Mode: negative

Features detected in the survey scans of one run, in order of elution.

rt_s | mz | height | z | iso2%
959 | 145.926 | 1.0e1 | - | -
960 | 118.927 | 1.9e1 | - | -
960 | 691.528 | 1.6e1 | - | -
960 | 569.365 | 1.5e1 | - | -
960 | 326.181 | 1.9e1 | - | -
960 | 469.313 | 1.8e1 | - | -
960 | 425.364 | 1.6e1 | - | -
961 | 102.932 | 1.5e1 | - | -
961 | 681.493 | 1.0e1 | - | -
962 | 409.268 | 4.3e1 | - | -
962 | 453.327 | 2.5e1 | - | -
962 | 684.436 | 1.2e1 | - | -
962 | 183.854 | 1.0e1 | - | -
962 | 132.924 | 7.1e0 | - | -
962 | 494.106 | 2.2e1 | - | -
962 | 118.901 | 1.7e1 | - | -
962 | 518.957 | 1.5e1 | - | -
962 | 202.851 | 1.4e1 | - | -
962 | 805.200 | 1.0e1 | - | -
963 | 197.807 | 4.1e1 | - | -
963 | 198.857 | 2.1e1 | - | -
963 | 127.869 | 1.0e1 | - | -
964 | 216.849 | 4.2e1 | - | -
964 | 725.435 | 3.9e1 | - | -
964 | 421.224 | 3.3e1 | - | -
964 | 160.842 | 3.0e1 | - | -
964 | 169.877 | 1.2e1 | - | -
964 | 310.738 | 1.5e1 | - | -
964 | 299.258 | 1.2e1 | - | -
965 | 184.864 | 2.7e1 | - | -
965 | 153.873 | 1.3e1 | - | -
966 | 136.891 | 5.7e1 | - | -
966 | 144.922 | 3.6e1 | - | -
966 | 218.825 | 3.6e1 | - | -
966 | 195.813 | 3.1e1 | - | -
966 | 234.819 | 5.1e1 | - | -
966 | 406.269 | 3.5e1 | - | -
966 | 216.855 | 3.5e1 | - | -
966 | 656.497 | 2.4e1 | - | -
966 | 465.317 | 2.2e1 | - | -
967 | 451.331 | 2.5e1 | - | -
967 | 481.338 | 2.4e1 | - | -
967 | 169.873 | 1.2e1 | - | -
967 | 132.865 | 1.1e1 | - | -
967 | 927.215 | 1.0e1 | - | -
967 | 101.934 | 5.1e1 | - | -
967 | 684.525 | 3.9e1 | - | -
967 | 255.229 | 2.4e1 | - | -
967 | 479.338 | 1.7e1 | - | -
968 | 685.490 | 2.1e1 | - | -
968 | 455.322 | 7.8e0 | - | -
968 | 118.930 | 2.0e1 | - | -
969 | 1002.225 | 9.1e0 | - | -
969 | 120.903 | 8.8e0 | - | -
969 | 102.932 | 1.5e1 | - | -
969 | 232.829 | 1.0e1 | - | -
969 | 355.153 | 1.0e1 | - | -
970 | 114.934 | 2.2e1 | - | -
970 | 118.903 | 1.8e1 | - | -
970 | 118.937 | 7.8e0 | - | -
971 | 421.223 | 3.4e1 | - | -
971 | 102.950 | 1.0e1 | - | -
971 | 433.325 | 1.9e1 | - | -
971 | 494.099 | 1.6e1 | - | -
971 | 182.986 | 1.3e1 | - | -
972 | 218.822 | 2.7e1 | - | -
972 | 195.807 | 2.2e1 | - | -
972 | 926.225 | 2.0e1 | - | -
972 | 467.319 | 4.6e1 | - | -
973 | 234.818 | 4.2e1 | - | -
973 | 902.647 | 1.2e1 | - | -
973 | 155.864 | 7.7e0 | - | -
973 | 135.894 | 1.9e1 | - | -
974 | 113.925 | 4.3e1 | - | -
974 | 195.810 | 2.9e1 | - | -
974 | 236.812 | 2.2e1 | - | -
974 | 608.187 | 8.1e0 | - | -
974 | 925.206 | 2.7e1 | - | -
975 | 263.163 | 3.8e1 | - | -
975 | 162.839 | 2.8e1 | - | -
975 | 901.667 | 1.6e1 | - | -
975 | 311.167 | 8.7e0 | - | -
975 | 101.933 | 4.3e1 | - | -
975 | 274.796 | 9.7e0 | - | -
976 | 325.182 | 7.0e1 | - | -
976 | 423.242 | 9.1e0 | - | -
976 | 199.800 | 2.2e1 | - | -
977 | 455.328 | 8.1e0 | - | -
977 | 114.931 | 1.8e1 | - | -
978 | 135.898 | 1.5e1 | - | -
978 | 627.420 | 1.9e1 | - | -
978 | 699.475 | 1.3e1 | - | -
979 | 741.426 | 6.8e1 | 1 | -
979 | 453.333 | 5.3e1 | - | -
979 | 459.322 | 2.4e1 | - | -
979 | 667.503 | 1.8e1 | - | -
979 | 368.977 | 1.5e1 | - | -
979 | 264.163 | 9.1e0 | - | -
979 | 162.836 | 2.3e1 | - | -
979 | 482.315 | 1.9e1 | - | -
980 | 925.238 | 2.5e1 | - | -
980 | 395.262 | 1.6e1 | - | -
980 | 202.850 | 1.4e1 | - | -
980 | 182.984 | 1.3e1 | - | -
980 | 102.932 | 1.6e1 | - | -
980 | 123.901 | 1.3e1 | - | -
980 | 457.314 | 1.1e1 | - | -
980 | 673.250 | 7.4e0 | - | -
981 | 465.333 | 2.8e1 | - | -
981 | 118.927 | 1.6e1 | - | -
981 | 199.804 | 1.5e1 | - | -
981 | 294.177 | 1.1e1 | - | -
981 | 277.134 | 9.6e0 | - | -
981 | 117.924 | 5.5e1 | - | -
981 | 605.271 | 3.9e1 | - | -
981 | 495.332 | 3.9e1 | - | -
981 | 265.145 | 1.4e1 | - | -
981 | 518.960 | 1.4e1 | - | -
981 | 493.359 | 6.1e0 | - | -
982 | 160.842 | 2.8e1 | - | -
982 | 568.962 | 2.6e1 | - | -
982 | 640.261 | 9.1e0 | - | -
982 | 789.198 | 9.1e0 | - | -
983 | 101.931 | 4.6e1 | - | -
983 | 421.228 | 2.9e1 | - | -
983 | 513.351 | 8.1e0 | - | -
983 | 197.807 | 3.7e1 | - | -
983 | 199.797 | 2.1e1 | - | -
984 | 917.685 | 7.0e0 | - | -
984 | 521.356 | 1.5e1 | - | -
985 | 953.527 | 4.2e1 | - | -
985 | 184.864 | 3.0e1 | - | -
985 | 494.096 | 1.0e1 | - | -
985 | 1002.257 | 9.1e0 | - | -
985 | 709.539 | 2.3e1 | - | -
985 | 714.173 | 1.7e1 | - | -
985 | 789.236 | 1.5e1 | - | -
985 | 294.190 | 1.2e1 | - | -
986 | 925.218 | 2.9e1 | - | -
986 | 135.891 | 1.7e1 | - | -
986 | 263.164 | 3.9e1 | - | -
986 | 425.350 | 2.9e1 | - | -
986 | 482.331 | 1.6e1 | - | -
987 | 160.844 | 3.3e1 | - | -
987 | 162.838 | 2.9e1 | - | -
987 | 747.388 | 1.3e1 | - | -
987 | 183.853 | 1.1e1 | - | -
987 | 132.987 | 1.0e1 | - | -
987 | 575.431 | 1.0e1 | - | -
987 | 699.492 | 1.0e1 | - | -
987 | 264.158 | 9.1e0 | - | -
987 | 638.162 | 7.1e0 | - | -
988 | 757.413 | 4.1e1 | - | -
988 | 669.494 | 1.5e1 | - | -
988 | 198.860 | 1.4e1 | - | -
988 | 118.928 | 9.3e0 | - | -
988 | 102.935 | 1.4e1 | - | -
988 | 132.924 | 1.0e1 | - | -
988 | 468.315 | 8.1e0 | - | -
988 | 102.953 | 7.5e0 | - | -
989 | 118.931 | 8.6e0 | - | -
989 | 325.178 | 5.1e1 | - | -
989 | 160.840 | 2.2e1 | - | -
989 | 407.269 | 1.6e1 | - | -
989 | 1004.242 | 6.1e0 | - | -
990 | 713.172 | 3.9e1 | - | -
990 | 216.848 | 2.2e1 | - | -
990 | 218.825 | 2.1e1 | - | -
990 | 692.521 | 1.1e1 | - | -
990 | 195.811 | 3.0e1 | - | -
991 | 685.481 | 2.6e1 | - | -
991 | 145.922 | 1.1e1 | - | -
991 | 694.538 | 7.1e0 | - | -
991 | 613.447 | 4.8e1 | - | -
991 | 201.860 | 2.9e1 | - | -
991 | 199.802 | 2.1e1 | - | -
991 | 1002.267 | 1.3e1 | - | -
992 | 114.935 | 1.5e1 | - | -
992 | 120.995 | 5.4e1 | - | -
992 | 132.871 | 1.7e1 | - | -
992 | 513.285 | 1.4e1 | 1 | -
992 | 327.278 | 7.1e0 | - | -
993 | 627.425 | 1.6e1 | - | -
993 | 220.823 | 1.6e1 | - | -
993 | 903.691 | 1.3e1 | - | -
994 | 197.806 | 3.5e1 | - | -
994 | 125.931 | 2.2e1 | - | -
994 | 235.822 | 1.2e1 | - | -
994 | 168.985 | 9.1e0 | - | -
995 | 162.836 | 2.6e1 | - | -
995 | 123.902 | 1.2e1 | - | -
995 | 120.900 | 7.0e0 | - | -
995 | 568.949 | 2.4e1 | - | -
995 | 198.862 | 1.1e1 | - | -
995 | 601.374 | 8.1e0 | - | -
996 | 925.207 | 3.6e1 | - | -
996 | 182.988 | 1.6e1 | - | -
996 | 265.155 | 1.2e1 | - | -
997 | 713.468 | 4.9e1 | - | -
997 | 901.663 | 3.3e1 | - | -
997 | 132.895 | 1.3e1 | - | -
997 | 153.872 | 7.1e0 | - | -
998 | 485.286 | 2.8e1 | - | -
998 | 691.534 | 1.8e1 | - | -
998 | 521.385 | 7.1e0 | - | -
998 | 113.922 | 3.1e1 | - | -
998 | 339.195 | 1.9e1 | - | -
998 | 423.315 | 1.4e1 | - | -
998 | 805.202 | 9.3e0 | - | -
999 | 132.870 | 1.5e1 | - | -
999 | 114.930 | 1.1e1 | - | -
1000 | 481.326 | 3.3e1 | - | -
1000 | 373.277 | 8.1e0 | - | -
1000 | 686.471 | 6.1e0 | - | -
1000 | 263.162 | 3.0e1 | - | -
1000 | 568.953 | 2.4e1 | - | -
1000 | 681.500 | 2.0e1 | - | -
1000 | 685.495 | 1.4e1 | - | -
1000 | 125.903 | 1.1e1 | - | -
1001 | 234.817 | 3.2e1 | - | -
1001 | 178.841 | 1.2e1 | - | -
1001 | 144.922 | 4.1e1 | - | -
1001 | 218.826 | 3.3e1 | - | -
1001 | 277.138 | 1.7e1 | - | -
1001 | 653.473 | 1.0e1 | - | -
1002 | 197.805 | 2.5e1 | - | -
1002 | 234.820 | 3.4e1 | - | -
1002 | 925.232 | 2.7e1 | - | -
1002 | 926.232 | 2.7e1 | - | -
1002 | 277.138 | 1.7e1 | - | -
1002 | 233.162 | 9.1e0 | - | -
1003 | 683.496 | 4.1e1 | - | -
1003 | 325.182 | 6.7e1 | - | -
1003 | 691.526 | 3.0e1 | - | -
1003 | 184.860 | 2.9e1 | - | -
1003 | 901.642 | 2.8e1 | - | -
1003 | 645.525 | 1.8e1 | - | -
1003 | 195.814 | 1.6e1 | - | -
1003 | 524.335 | 1.3e1 | - | -
1004 | 397.225 | 1.7e1 | - | -
1004 | 496.321 | 1.5e1 | - | -
1004 | 294.172 | 1.2e1 | - | -
1004 | 135.893 | 2.2e1 | - | -
1004 | 222.836 | 1.6e1 | - | -
1004 | 902.677 | 1.5e1 | - | -
1004 | 468.329 | 1.4e1 | - | -
1004 | 714.472 | 1.2e1 | - | -
1004 | 568.425 | 8.1e0 | - | -
1005 | 509.331 | 3.6e1 | - | -
1005 | 102.933 | 1.0e1 | - | -
1005 | 423.322 | 5.1e1 | - | -
1005 | 655.412 | 3.5e1 | - | -
1005 | 201.853 | 2.9e1 | - | -
1005 | 236.816 | 1.4e1 | - | -
1006 | 118.901 | 1.9e1 | - | -
1006 | 637.144 | 1.6e1 | - | -
1006 | 125.926 | 1.4e1 | - | -
1006 | 239.064 | 8.1e0 | - | -
1006 | 655.429 | 3.9e1 | - | -
1007 | 144.920 | 3.8e1 | - | -
1007 | 887.682 | 1.0e1 | - | -
1007 | 916.599 | 5.1e1 | - | -
1007 | 925.210 | 3.9e1 | - | -
1007 | 263.168 | 3.4e1 | - | -
1007 | 453.344 | 2.5e1 | - | -
1007 | 294.182 | 1.3e1 | - | -
1007 | 539.405 | 8.5e0 | - | -
1008 | 481.324 | 3.5e1 | - | -
1008 | 114.935 | 1.9e1 | - | -
1008 | 700.504 | 1.2e1 | - | -
1009 | 697.513 | 4.4e1 | - | -
1009 | 125.930 | 1.5e1 | - | -
1009 | 265.146 | 1.1e1 | - | -
1009 | 162.840 | 9.9e0 | - | -
1009 | 295.176 | 9.1e0 | - | -
1010 | 901.656 | 2.7e1 | - | -
1010 | 495.304 | 2.6e1 | - | -
1010 | 670.471 | 1.2e1 | - | -
1010 | 691.527 | 4.1e1 | - | -
1010 | 201.862 | 2.6e1 | - | -
1010 | 639.468 | 2.4e1 | - | -
1010 | 926.216 | 2.1e1 | - | -
1010 | 763.565 | 1.3e1 | - | -
1010 | 327.186 | 7.8e0 | - | -
1011 | 713.175 | 3.9e1 | - | -
1011 | 234.816 | 3.3e1 | - | -
1011 | 695.516 | 2.6e1 | - | -
1011 | 384.189 | 2.0e1 | - | -
1011 | 198.858 | 1.5e1 | - | -
1011 | 120.897 | 1.3e1 | - | -
1011 | 197.806 | 1.2e1 | - | -
1011 | 655.411 | 4.5e1 | - | -
1011 | 699.503 | 2.8e1 | - | -
1011 | 459.321 | 1.6e1 | - | -
1011 | 653.478 | 1.2e1 | - | -
1011 | 102.935 | 1.1e1 | - | -
1011 | 687.385 | 6.1e0 | - | -
1012 | 383.189 | 4.5e1 | - | -
1012 | 669.488 | 3.0e1 | - | -
1012 | 573.415 | 1.7e1 | - | -
1012 | 645.499 | 1.4e1 | - | -
1012 | 1001.260 | 1.4e1 | - | -
1012 | 233.157 | 8.1e0 | - | -
1012 | 117.924 | 5.9e1 | - | -
1012 | 406.263 | 4.1e1 | - | -
1012 | 667.509 | 2.6e1 | - | -
1012 | 714.191 | 2.2e1 | - | -
1012 | 182.986 | 1.6e1 | - | -
1012 | 657.400 | 1.5e1 | - | -
1012 | 132.903 | 1.3e1 | - | -
1012 | 927.243 | 1.0e1 | - | -
1012 | 145.923 | 9.1e0 | - | -
1013 | 467.319 | 3.8e1 | - | -
1013 | 202.857 | 1.0e1 | - | -
1013 | 925.227 | 3.1e1 | - | -
1013 | 326.184 | 1.6e1 | - | -
1013 | 643.456 | 9.8e0 | - | -
1013 | 728.480 | 8.1e0 | - | -
1014 | 199.848 | 6.0e1 | - | -
1014 | 486.273 | 1.5e1 | - | -
1014 | 218.826 | 2.7e1 | - | -
1014 | 496.307 | 8.9e0 | - | -
1015 | 481.338 | 5.4e1 | - | -
1015 | 144.922 | 3.8e1 | - | -
1015 | 162.840 | 1.2e1 | - | -
1015 | 150.889 | 1.0e1 | - | -
1015 | 926.228 | 2.1e1 | - | -
1015 | 684.490 | 1.9e1 | - | -
1015 | 505.329 | 1.8e1 | - | -
1016 | 692.522 | 1.6e1 | - | -
1016 | 927.204 | 1.3e1 | - | -
1017 | 263.163 | 3.3e1 | - | -
1017 | 713.479 | 2.5e1 | - | -
1017 | 216.854 | 1.1e1 | - | -
1017 | 199.851 | 5.9e1 | - | -
1017 | 234.822 | 3.2e1 | - | -
1017 | 114.931 | 1.5e1 | - | -
1018 | 218.820 | 3.0e1 | - | -
1018 | 294.176 | 1.6e1 | - | -
1018 | 235.815 | 1.2e1 | - | -
1018 | 667.516 | 1.9e1 | - | -
1019 | 749.385 | 1.1e1 | - | -
1019 | 717.531 | 7.9e0 | - | -
1020 | 745.475 | 6.9e1 | - | -
1020 | 808.487 | 2.4e1 | - | -
1020 | 721.472 | 2.1e1 | - | -
1021 | 927.233 | 1.2e1 | - | -
1021 | 383.185 | 6.7e1 | - | -
1021 | 132.868 | 5.9e1 | - | -
1021 | 691.532 | 5.3e1 | - | -
1021 | 695.537 | 3.4e1 | - | -
1021 | 339.191 | 3.0e1 | - | -
1021 | 568.955 | 2.7e1 | - | -
1021 | 797.584 | 2.1e1 | - | -
1021 | 727.481 | 1.9e1 | - | -
1021 | 501.129 | 1.8e1 | - | -
1022 | 113.926 | 6.8e1 | - | -
1022 | 406.268 | 6.4e1 | - | -
1022 | 669.501 | 6.0e1 | - | -
1022 | 1120.831 | 3.6e1 | - | -
1022 | 667.499 | 3.2e1 | - | -
1022 | 628.449 | 2.6e1 | - | -
1022 | 299.258 | 2.5e1 | - | -
1022 | 1134.823 | 2.4e1 | - | -
1022 | 102.932 | 1.8e1 | - | -
1022 | 790.201 | 1.7e1 | - | -
1022 | 311.163 | 1.6e1 | - | -
1022 | 947.213 | 1.4e1 | - | -
1022 | 710.536 | 1.1e1 | - | -
1022 | 586.362 | 7.0e1 | - | -
1022 | 713.181 | 6.2e1 | 1 | -
1022 | 263.159 | 5.6e1 | - | -
1022 | 925.212 | 5.6e1 | - | -
1022 | 656.413 | 4.5e1 | - | -
1022 | 541.425 | 3.7e1 | - | -
1022 | 709.547 | 3.4e1 | - | -
1022 | 805.596 | 3.3e1 | - | -
1022 | 701.495 | 2.4e1 | - | -
1022 | 692.396 | 2.3e1 | - | -
1022 | 568.437 | 2.3e1 | - | -
1022 | 715.167 | 2.0e1 | - | -
1022 | 123.901 | 1.8e1 | - | -
1022 | 524.348 | 1.3e1 | - | -
1022 | 736.524 | 1.2e1 | - | -
1023 | 700.505 | 5.0e1 | - | -
1023 | 485.282 | 4.3e1 | - | -
1023 | 653.481 | 2.5e1 | - | -
1023 | 757.431 | 1.4e1 | - | -
1023 | 120.897 | 2.0e1 | - | -
1023 | 353.203 | 1.4e1 | - | -
1023 | 765.605 | 1.2e1 | - | -
1024 | 118.900 | 3.8e1 | - | -
1024 | 197.810 | 2.3e1 | - | -
1024 | 160.843 | 1.4e1 | - | -
1024 | 162.839 | 1.4e1 | - | -
1024 | 321.212 | 9.1e0 | - | -
1024 | 201.855 | 3.3e1 | - | -
1025 | 144.922 | 6.4e1 | - | -
1026 | 182.985 | 2.0e1 | - | -
1026 | 294.177 | 2.1e1 | - | -
